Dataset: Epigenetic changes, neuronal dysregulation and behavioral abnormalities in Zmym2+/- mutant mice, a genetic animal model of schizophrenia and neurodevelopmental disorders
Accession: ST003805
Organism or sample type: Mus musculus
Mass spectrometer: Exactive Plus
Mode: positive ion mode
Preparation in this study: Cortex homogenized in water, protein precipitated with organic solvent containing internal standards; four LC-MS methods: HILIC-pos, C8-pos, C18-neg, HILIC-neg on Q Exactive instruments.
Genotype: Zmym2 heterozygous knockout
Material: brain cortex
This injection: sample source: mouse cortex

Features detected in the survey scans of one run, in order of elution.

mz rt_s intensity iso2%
307.248 233 2.2e5 -
254.212 233 1.5e5 -
271.274 233 1.3e5 -
388.342 233 1.3e5 -
353.231 233 1.2e5 -
419.241 233 8.6e4 -
324.274 233 8.6e4 -
228.196 233 4.2e5 -
272.222 233 1.0e5 -
372.347 234 6.5e5 -
296.220 234 2.9e5 -
348.275 234 3.1e5 -
290.269 234 1.3e5 -
452.244 234 3.1e5 -
274.180 234 2.8e5 -
392.301 234 2.6e5 -
436.327 234 1.7e5 -
516.209 234 1.4e5 -
310.236 234 2.7e5 -
256.227 235 2.7e5 -
257.211 235 1.5e5 -
265.179 235 1.4e5 -
238.067 235 5.3e5 -
270.316 235 1.7e5 -
225.185 235 1.3e5 -
480.354 235 7.9e4 -
276.196 235 7.0e5 -
301.285 235 3.1e5 -
325.200 235 2.2e5 -
328.321 235 1.6e5 -
303.138 235 8.3e4 -
306.204 235 7.7e4 -
288.254 235 1.5e5 -
376.306 235 1.3e5 -
362.160 235 7.8e4 -
332.316 236 4.2e5 -
337.236 236 1.2e5 -
323.220 236 1.1e5 -
299.222 236 1.0e5 -
288.316 236 8.6e4 -
310.272 236 8.5e4 -
458.181 236 1.6e5 -
332.279 236 1.5e5 -
268.227 236 8.3e4 -
294.207 236 2.6e5 -
420.332 236 1.3e5 -
464.358 236 1.0e5 -
295.227 236 2.6e5 -
792.365 236 1.9e5 -
350.306 236 1.5e5 -
309.206 237 5.6e5 -
358.120 237 1.6e5 -
239.128 237 1.2e5 -
256.264 237 3.6e5 -
349.060 237 1.5e5 -
258.279 237 1.2e5 -
297.243 237 2.6e5 -
451.148 237 1.2e5 -
341.232 237 1.1e5 -
279.231 237 1.1e5 -
269.172 238 4.9e5 -
229.180 238 1.1e5 -
358.259 238 8.6e4 -
445.247 238 8.4e4 -
387.193 238 7.3e5 -
425.149 238 1.4e5 -
409.175 238 5.7e5 -
418.235 238 2.1e5 -
374.363 238 1.8e5 -
344.280 238 9.5e4 -
272.259 238 1.9e5 -
465.925 238 1.3e5 -
423.289 238 1.2e5 -
447.915 239 5.0e5 78
663.956 239 1.6e5 -
456.864 239 4.7e5 25
461.931 239 3.6e5 72
665.953 239 2.9e5 90
468.844 239 1.1e5 -
470.842 239 8.8e4 -
241.216 239 3.5e5 -
445.918 239 2.5e5 -
451.909 239 2.0e5 -
459.934 239 1.9e5 -
669.946 239 1.3e5 -
616.464 239 1.2e5 -
300.326 239 1.1e5 -
395.363 239 9.0e4 -
338.267 240 2.4e5 -
311.222 240 1.1e5 -
225.091 240 8.0e4 -
310.201 240 2.8e5 -
267.196 240 2.8e5 -
227.248 240 1.9e5 -
360.181 240 9.8e4 -
381.252 240 8.1e4 -
240.232 241 5.3e5 -
257.175 241 4.2e5 -
382.316 241 1.2e5 -
315.157 241 7.7e4 -
